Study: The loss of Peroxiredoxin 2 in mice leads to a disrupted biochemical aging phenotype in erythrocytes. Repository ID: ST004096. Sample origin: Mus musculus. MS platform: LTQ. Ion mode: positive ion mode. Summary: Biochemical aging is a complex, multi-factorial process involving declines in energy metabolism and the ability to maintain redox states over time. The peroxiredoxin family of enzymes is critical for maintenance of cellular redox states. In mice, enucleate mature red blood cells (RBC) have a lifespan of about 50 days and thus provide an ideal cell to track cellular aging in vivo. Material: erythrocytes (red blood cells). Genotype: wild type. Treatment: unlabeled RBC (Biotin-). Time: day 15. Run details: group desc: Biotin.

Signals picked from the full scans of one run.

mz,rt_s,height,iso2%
102.2,374,2.6e5,-
613.2,374,9.8e4,-
204.0,374,8.7e4,-
302.6,374,8.2e4,-
834.6,374,7.9e4,-
857.5,374,1.3e5,-
422.4,374,1.2e5,-
477.9,374,7.8e4,-
180.8,375,8.1e5,-
853.3,375,7.2e5,-
435.8,375,3.3e5,13
828.9,375,2.2e5,-
811.5,375,1.4e5,-
852.1,375,1.1e5,-
441.3,375,1.1e5,-
860.0,375,9.2e4,-
155.1,375,7.7e4,-
419.0,375,1.9e6,6
853.7,375,4.3e5,-
764.3,375,1.4e5,-
859.1,375,7.4e4,-
612.1,375,2.4e5,-
829.7,375,2.0e5,27
827.9,375,6.9e4,-
433.2,375,6.9e4,-
434.3,376,1.5e5,-
650.3,376,9.6e4,25
792.3,376,8.0e4,16
164.9,376,3.6e5,-
852.8,376,2.7e5,-
829.2,376,2.2e5,-
167.0,376,1.1e5,-
186.9,377,1.2e5,-
435.4,377,4.8e5,-
196.9,377,1.9e5,-
204.1,378,9.9e4,-
246.0,379,3.3e5,-
203.0,379,6.9e4,-
229.1,380,1.7e5,18
172.1,380,7.2e4,-
202.0,380,7.1e4,-
198.1,381,1.6e5,-
394.4,381,1.5e5,-
336.8,381,1.2e5,-
245.3,381,7.9e4,-
324.3,381,1.9e5,-
182.1,383,1.1e5,-
195.8,384,6.3e5,-
185.1,384,8.7e4,-
163.1,384,7.5e4,-
151.1,385,2.1e5,-
135.2,385,1.4e5,-
152.1,385,9.0e4,-
194.0,386,6.9e4,-
150.1,386,8.4e4,-
168.1,387,7.0e4,-
164.0,388,1.5e5,-
369.3,388,7.6e4,-
169.1,389,1.1e5,-
209.8,390,8.7e4,-
